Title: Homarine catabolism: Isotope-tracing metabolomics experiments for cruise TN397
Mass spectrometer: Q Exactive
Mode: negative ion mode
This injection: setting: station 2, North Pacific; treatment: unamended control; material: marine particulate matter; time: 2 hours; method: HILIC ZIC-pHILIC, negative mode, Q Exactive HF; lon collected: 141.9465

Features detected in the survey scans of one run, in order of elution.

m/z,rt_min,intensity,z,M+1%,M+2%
241.0845,17.26,5.0e4,-,-,-
112.0030,17.26,5.0e4,-,-,-
99.0553,17.26,4.7e4,-,-,-
73.0158,17.32,3.1e5,-,-,-
66.0166,17.32,7.7e4,-,-,-
190.0618,17.33,4.8e4,-,-,-
176.0573,17.35,7.1e4,-,-,-
226.0736,17.35,5.1e4,-,-,-
91.0389,17.37,6.3e4,-,-,-
208.9496,17.38,5.8e4,-,-,-
99.9247,17.40,4.7e4,-,-,-
117.9277,17.41,1.8e5,-,-,-
194.9055,17.41,1.5e5,-,-,-
102.0186,17.43,6.3e4,-,-,-
213.0890,17.44,6.8e4,-,-,-
139.0617,17.44,4.5e4,-,-,-
134.8937,17.46,1.3e5,-,-,-
92.0130,17.46,7.0e4,-,-,-
228.0698,17.46,6.1e4,-,-,-
149.9619,17.46,6.1e4,-,-,-
151.0699,17.46,5.2e4,-,-,-
237.0894,17.46,5.2e4,-,-,-
114.0550,17.46,4.9e4,-,-,-
100.9982,17.46,4.7e4,-,-,-
102.9876,17.46,4.5e4,-,-,-
115.0057,17.47,6.6e4,-,-,-
93.0003,17.47,5.4e4,-,-,-
172.0703,17.49,5.0e4,-,-,-
123.0667,17.50,5.4e4,-,-,-
167.0569,17.52,5.4e4,-,-,-
168.0772,17.52,5.2e4,-,-,-
108.0322,17.52,4.7e4,-,-,-
112.0506,17.52,4.7e4,-,-,-
159.0304,17.53,8.3e4,-,-,-
80.0242,17.53,7.7e4,-,-,-
132.0194,17.55,9.2e4,-,-,-
68.0243,17.55,5.8e4,-,-,-
187.0735,17.55,4.6e4,-,-,-
99.0553,17.57,6.3e4,-,-,-
61.0007,17.58,5.3e5,-,-,-
227.0575,17.58,4.5e4,-,-,-
188.0937,17.61,7.4e4,-,-,-
220.0837,17.61,5.3e4,-,-,-
148.9611,17.63,3.2e5,-,-,-
117.0197,17.63,9.6e4,-,-,-
114.0551,17.63,6.5e4,-,-,-
167.9789,17.64,6.3e4,-,-,-
172.9762,17.66,7.2e4,-,-,-
69.0163,17.67,6.0e4,-,-,-
84.0273,17.69,1.3e5,-,-,-
114.9321,17.69,1.1e5,-,-,-
125.0711,17.69,7.3e4,-,-,-
61.0174,17.70,5.0e5,-,-,-
88.0393,17.70,4.9e4,-,-,-
131.0435,17.70,4.7e4,-,-,-
61.0270,17.72,1.0e5,-,-,-
193.0728,17.72,9.2e4,-,-,-
85.0396,17.72,7.7e4,-,-,-
85.0032,17.72,7.7e4,-,-,-
103.0291,17.72,5.6e4,-,-,-
207.0884,17.72,5.2e4,-,-,-
152.0824,17.72,5.2e4,-,-,-
135.0555,17.73,1.8e5,-,-,-
137.0460,17.73,1.5e5,-,-,-
150.0301,17.73,1.3e5,-,-,-
161.0826,17.73,1.2e5,-,-,-
115.0503,17.73,7.7e4,-,-,-
243.1000,17.73,7.0e4,-,-,-
211.0736,17.73,6.7e4,-,-,-
232.0841,17.73,5.8e4,-,-,-
230.1048,17.73,5.5e4,-,-,-
102.9876,17.73,5.0e4,-,-,-
185.0463,17.75,6.6e4,-,-,-
123.0666,17.75,5.4e4,-,-,-
158.0716,17.77,8.3e4,-,-,-
124.0506,17.78,5.2e5,-,-,-
120.0193,17.78,2.0e5,-,-,-
146.0352,17.78,1.9e5,-,-,-
117.0198,17.78,1.8e5,-,-,-
98.0349,17.78,1.6e5,-,-,-
164.0459,17.78,1.6e5,-,-,-
108.0386,17.78,1.3e5,-,-,-
95.0603,17.78,1.0e5,-,-,-
97.0033,17.78,8.5e4,-,-,-
144.0196,17.78,5.8e4,-,-,-
205.1595,17.78,5.8e4,-,-,-
239.1054,17.78,5.7e4,-,-,-
155.0454,17.78,5.5e4,-,-,-
223.0737,17.78,5.3e4,-,-,-
110.0369,17.78,4.8e4,-,-,-
215.0936,17.78,4.8e4,-,-,-
127.0503,17.80,1.6e5,-,-,-
228.0889,17.80,9.4e4,-,-,-
164.0652,17.80,5.7e4,-,-,-
139.0504,17.81,1.7e5,-,-,-
123.0190,17.81,1.5e5,-,-,-
110.0237,17.81,1.3e5,-,-,-
172.0510,17.81,6.6e4,-,-,-
137.0347,17.83,2.4e5,-,-,-
214.0818,17.83,9.9e4,-,-,-
176.0824,17.83,6.9e4,-,-,-
229.0844,17.83,5.5e4,-,-,-
218.0681,17.83,4.6e4,-,-,-
129.0296,17.86,1.1e5,-,-,-
94.0399,17.86,9.4e4,-,-,-
180.0773,17.86,6.6e4,-,-,-
178.0730,17.86,6.4e4,-,-,-
168.0771,17.86,6.1e4,-,-,-
69.0163,17.86,5.7e4,-,-,-
222.9298,17.86,5.7e4,-,-,-
151.0698,17.86,5.4e4,-,-,-
114.0550,17.86,5.3e4,-,-,-
171.1384,17.86,4.9e4,-,-,-
76.9902,17.89,4.0e5,-,-,-
176.0653,17.89,4.6e4,-,-,-
61.0045,17.90,1.2e5,-,-,-
162.0301,17.90,6.4e4,-,-,-
182.0566,17.90,5.2e4,-,-,-
112.0505,17.90,4.9e4,-,-,-
126.0187,17.90,4.7e4,-,-,-
166.0616,17.92,1.5e5,-,-,-
217.0727,17.92,4.7e4,-,-,-
108.0322,17.92,4.5e4,-,-,-
162.0666,17.94,3.2e5,-,-,-
115.0292,17.94,1.1e5,-,-,-
107.0369,17.94,1.1e5,-,-,-
164.0822,17.94,1.1e5,-,-,-
115.0139,17.94,8.5e4,-,-,-
137.0540,17.94,8.0e4,-,-,-
219.0883,17.94,7.0e4,-,-,-
213.0893,17.94,6.5e4,-,-,-
164.0571,17.94,6.1e4,-,-,-
124.0142,17.94,4.7e4,-,-,-
230.1047,17.94,4.7e4,-,-,-
132.9834,17.95,5.3e5,-,-,-
110.0430,17.95,1.7e5,-,-,-
143.0354,17.95,8.5e4,-,-,-
132.0387,17.95,6.7e4,-,-,-
112.0029,17.95,4.9e4,-,-,-
80.9157,17.97,1.3e5,-,-,-
83.9930,17.97,7.0e4,-,-,-
99.0553,17.97,5.2e4,-,-,-
121.0397,17.98,4.0e5,-,-,-
146.0715,17.98,2.3e5,-,-,-
114.0186,17.98,2.1e5,-,-,-
117.0197,17.98,1.5e5,-,-,-
148.0620,17.98,7.9e4,-,-,-
141.0660,17.98,6.6e4,-,-,-
232.0840,17.98,5.7e4,-,-,-
180.0410,17.98,4.6e4,-,-,-
140.0457,18.00,1.8e5,-,-,-
214.0797,18.00,9.3e4,-,-,-
93.0276,18.00,6.7e4,-,-,-
96.0318,18.00,5.4e4,-,-,-
109.0033,18.00,4.4e4,-,-,-
115.0754,18.01,3.7e5,-,-,-
93.0447,18.01,7.6e4,-,-,-
102.9876,18.01,5.7e4,-,-,-
126.0663,18.01,5.1e4,-,-,-
160.0702,18.01,4.5e4,-,-,-
113.0346,18.03,2.3e5,-,-,-
134.9810,18.03,2.0e5,-,-,-
241.0845,18.03,6.1e4,-,-,-
124.0587,18.03,4.8e4,-,-,-
215.0938,18.03,4.7e4,-,-,-
213.0737,18.04,9.9e4,-,-,-
160.0509,18.06,2.4e5,-,-,-
187.0621,18.06,2.1e5,-,-,-
190.0730,18.06,1.7e5,-,-,-
117.0198,18.06,1.3e5,-,-,-
178.0616,18.06,1.2e5,-,-,-
204.0887,18.06,9.1e4,-,-,-
112.0142,18.06,7.3e4,-,-,-
68.0243,18.06,6.4e4,-,-,-
226.0733,18.06,5.8e4,-,-,-
188.0937,18.06,5.7e4,-,-,-
182.0466,18.06,5.2e4,-,-,-
137.0711,18.06,4.4e4,-,-,-
153.0661,18.06,4.4e4,-,-,-
214.0806,18.07,9.3e4,-,-,-
156.0559,18.07,8.7e4,-,-,-
93.0196,18.07,6.6e4,-,-,-
127.0140,18.07,5.7e4,-,-,-
61.0360,18.09,9.2e4,-,-,-
256.9467,18.09,6.1e4,-,-,-
255.1001,18.09,4.5e4,-,-,-
210.0592,18.11,1.2e5,-,-,-
61.0271,18.11,1.1e5,-,-,-
172.0703,18.11,5.5e4,-,-,-
99.0077,18.11,5.4e4,-,-,-
107.0604,18.11,5.3e4,-,-,-
217.0728,18.11,4.8e4,-,-,-
169.0513,18.12,7.5e4,-,-,-
121.0591,18.14,7.2e4,-,-,-
135.0384,18.14,6.1e4,-,-,-
153.0297,18.14,5.5e4,-,-,-
84.0444,18.15,7.1e4,-,-,-
149.0348,18.17,7.9e4,-,-,-
164.0571,18.17,4.6e4,-,-,-
117.0195,18.18,1.2e5,-,-,-
188.0573,18.18,1.0e5,-,-,-
131.0434,18.18,7.0e4,-,-,-
108.0322,18.18,5.9e4,-,-,-
156.0405,18.18,4.5e4,-,-,-
136.9391,18.20,5.2e4,-,-,-
196.0624,18.21,8.2e4,-,-,-
107.0240,18.24,5.5e5,-,-,-
97.0396,18.24,5.2e5,-,-,-
108.0192,18.24,4.5e5,-,-,-
99.0189,18.24,4.2e5,-,-,-
65.9974,18.24,4.1e5,-,-,-
149.0461,18.24,3.5e5,-,-,-
125.0347,18.24,3.3e5,-,-,-
189.0777,18.24,3.2e5,-,-,-
186.0780,18.24,3.1e5,-,-,-
152.0457,18.24,2.6e5,-,-,-
76.0028,18.24,2.6e5,-,-,-
84.0192,18.24,2.2e5,-,-,-
134.0714,18.24,2.0e5,-,-,-
202.0731,18.24,1.9e5,-,-,-
94.0035,18.24,1.9e5,-,-,-
173.0462,18.24,1.8e5,-,-,-
108.0556,18.24,1.8e5,-,-,-
198.0782,18.24,1.8e5,-,-,-
173.0826,18.24,1.8e5,-,-,-
100.0393,18.24,1.6e5,-,-,-
117.0198,18.24,1.4e5,-,-,-
216.0889,18.24,1.4e5,-,-,-
165.0775,18.24,1.3e5,-,-,-
160.0621,18.24,1.3e5,-,-,-
201.0779,18.24,1.2e5,-,-,-
179.0569,18.24,1.2e5,-,-,-
147.0304,18.24,1.1e5,-,-,-
151.0505,18.24,1.0e5,-,-,-
213.0737,18.24,1.0e5,-,-,-
94.0400,18.24,9.9e4,-,-,-
158.0352,18.24,9.1e4,-,-,-
135.0191,18.24,8.8e4,-,-,-
200.0574,18.24,8.0e4,-,-,-
176.0460,18.24,7.6e4,-,-,-
119.0353,18.24,7.5e4,-,-,-
85.0032,18.24,7.3e4,-,-,-
118.0037,18.24,7.1e4,-,-,-
102.0549,18.24,6.9e4,-,-,-
165.0409,18.24,6.5e4,-,-,-
168.0771,18.24,6.0e4,-,-,-
203.0571,18.24,6.0e4,-,-,-
125.0540,18.24,5.6e4,-,-,-
153.0661,18.24,5.1e4,-,-,-
102.0185,18.24,5.0e4,-,-,-
215.0938,18.24,4.9e4,-,-,-
98.0237,18.26,4.2e5,-,-,-
69.0082,18.26,3.2e5,-,-,-
111.0190,18.26,2.6e5,-,-,-
94.0287,18.26,2.5e5,-,-,-
96.0080,18.26,1.8e5,-,-,-
104.0243,18.26,1.6e5,-,-,-
133.9842,18.26,1.5e5,-,-,-
184.0624,18.26,1.2e5,-,-,-
191.0570,18.26,9.9e4,-,-,-
126.0299,18.26,9.0e4,-,-,-
96.0192,18.26,6.8e4,-,-,-
168.0408,18.26,6.5e4,-,-,-
88.0393,18.26,5.7e4,-,-,-
146.0463,18.26,5.4e4,-,-,-
172.0703,18.26,4.8e4,-,-,-
207.9530,18.28,5.5e4,-,-,-
178.0729,18.28,4.4e4,-,-,-
122.0713,18.29,6.2e4,-,-,-
139.0616,18.29,5.2e4,-,-,-
124.0394,18.31,4.9e4,-,-,-
133.0398,18.32,1.9e5,-,-,-
144.0558,18.34,2.4e5,-,-,-
117.0448,18.34,1.1e5,-,-,-
199.0621,18.34,7.6e4,-,-,-
149.0713,18.34,4.4e4,-,-,-
167.0569,18.35,5.5e4,-,-,-
147.0556,18.35,5.3e4,-,-,-
122.0238,18.35,5.2e4,-,-,-
141.0296,18.37,7.1e4,-,-,-
69.0163,18.37,5.4e4,-,-,-
213.0883,18.37,5.1e4,-,-,-
147.0668,18.38,3.4e5,-,-,-
119.0241,18.38,2.6e5,-,-,-
138.0300,18.38,1.6e5,-,-,-
142.0402,18.38,1.2e5,-,-,-
151.0617,18.38,1.1e5,-,-,-
155.0355,18.38,8.2e4,-,-,-
154.0614,18.38,8.2e4,-,-,-
94.9920,18.38,7.3e4,-,-,-
199.0735,18.38,6.6e4,-,-,-
241.0845,18.38,5.5e4,-,-,-
61.0065,18.40,8.0e4,-,-,-
220.0838,18.40,4.5e4,-,-,-
115.0390,18.41,1.6e5,-,-,-
61.0360,18.41,1.2e5,-,-,-
211.0736,18.41,5.6e4,-,-,-
170.0465,18.41,4.6e4,-,-,-
171.1384,18.43,6.3e4,-,-,-
115.0058,18.46,6.6e4,-,-,-
61.0368,18.48,7.7e4,-,-,-
174.9405,18.48,4.6e4,-,-,-
124.0588,18.51,4.7e4,-,-,-
228.0698,18.52,6.2e4,-,-,-
118.0036,18.52,5.6e4,-,-,-
96.0193,18.52,4.8e4,-,-,-
68.0243,18.58,5.8e4,-,-,-
164.9388,18.58,5.6e4,-,-,-
211.9122,18.58,5.5e4,-,-,-
93.0196,18.58,5.5e4,-,-,-
256.9467,18.58,5.2e4,-,-,-
124.0288,18.58,5.1e4,-,-,-
222.9297,18.61,6.1e4,-,-,-
149.0541,18.65,5.8e4,-,-,-
61.0006,18.66,4.9e5,-,-,-
61.0272,18.68,1.0e5,-,-,-
214.0804,18.71,1.1e5,-,-,-
121.0591,18.71,5.3e4,-,-,-
84.0444,18.71,5.1e4,-,-,-
211.0737,18.71,4.9e4,-,-,-
116.9275,18.72,3.9e5,-,-,-
155.0455,18.72,4.7e4,-,-,-
149.0348,18.74,5.4e4,-,-,-
88.0393,18.74,4.9e4,-,-,-
76.0028,18.77,2.2e5,-,-,-
96.0080,18.77,2.1e5,-,-,-
84.0192,18.77,2.1e5,-,-,-
152.0458,18.77,1.9e5,-,-,-
84.0080,18.77,1.6e5,-,-,-
159.0305,18.77,9.6e4,-,-,-
132.0387,18.77,5.7e4,-,-,-
215.0096,18.77,5.7e4,-,-,-
168.0408,18.77,5.6e4,-,-,-
122.0713,18.77,5.5e4,-,-,-
108.0322,18.77,5.0e4,-,-,-
112.0030,18.77,4.6e4,-,-,-
182.0467,18.77,4.4e4,-,-,-
200.0939,18.78,1.0e5,-,-,-
147.0304,18.78,7.8e4,-,-,-
97.0033,18.78,7.0e4,-,-,-
165.0408,18.78,5.8e4,-,-,-
149.0542,18.78,5.6e4,-,-,-
146.0463,18.78,4.6e4,-,-,-
114.0550,18.80,4.5e4,-,-,-
158.9246,18.82,4.3e5,-,-,-
117.0196,18.82,1.1e5,-,-,-
122.0238,18.82,6.3e4,-,-,-
158.0353,18.82,6.3e4,-,-,-
205.1595,18.82,6.1e4,-,-,-
155.0356,18.82,5.9e4,-,-,-
89.9797,18.82,5.2e4,-,-,-
135.0191,18.82,4.9e4,-,-,-
61.0015,18.83,3.3e5,-,-,-
150.0301,18.83,1.4e5,-,-,-
127.0503,18.83,1.1e5,-,-,-
147.0556,18.83,6.0e4,-,-,-
180.0772,18.83,5.4e4,-,-,-
172.0510,18.83,5.3e4,-,-,-
127.0140,18.83,5.2e4,-,-,-
126.0186,18.83,5.2e4,-,-,-
185.0463,18.83,4.8e4,-,-,-
102.9876,18.83,4.6e4,-,-,-
107.0240,18.85,4.6e5,-,-,-
90.0087,18.85,4.6e5,-,-,-
97.0396,18.85,4.5e5,-,-,-
108.0193,18.85,3.9e5,-,-,-
138.9313,18.85,1.9e5,-,-,-
140.0457,18.85,1.5e5,-,-,-
135.0303,18.85,1.4e5,-,-,-
104.0243,18.85,1.2e5,-,-,-
141.0297,18.85,7.3e4,-,-,-
99.0553,18.85,6.8e4,-,-,-
158.0716,18.85,6.5e4,-,-,-
119.0479,18.85,6.2e4,-,-,-
199.0622,18.85,6.1e4,-,-,-
137.0541,18.85,5.6e4,-,-,-
141.0659,18.85,5.0e4,-,-,-
78.9579,18.86,1.4e5,-,-,-
135.0667,18.86,1.2e5,-,-,-
148.0621,18.86,9.0e4,-,-,-
92.9588,18.86,6.8e4,-,-,-
205.0728,18.86,6.0e4,-,-,-
177.0412,18.86,5.7e4,-,-,-
80.0243,18.86,5.4e4,-,-,-
176.0572,18.86,5.3e4,-,-,-
123.0302,18.86,5.3e4,-,-,-
85.0032,18.86,4.9e4,-,-,-
112.0506,18.86,4.4e4,-,-,-
129.0548,18.91,7.6e4,-,-,-
61.0174,18.94,2.6e5,-,-,-
161.0826,18.97,6.2e4,-,-,-
249.9705,18.97,6.1e4,-,-,-
117.0198,19.02,8.0e4,-,-,-
225.0891,19.02,5.1e4,-,-,-
210.0783,19.02,5.1e4,-,-,-
176.0824,19.02,4.4e4,-,-,-
61.0025,19.03,1.0e5,-,-,-
176.0460,19.05,5.4e4,-,-,-
272.9245,19.05,4.8e4,-,-,-
122.0350,19.06,3.9e5,1,6,-
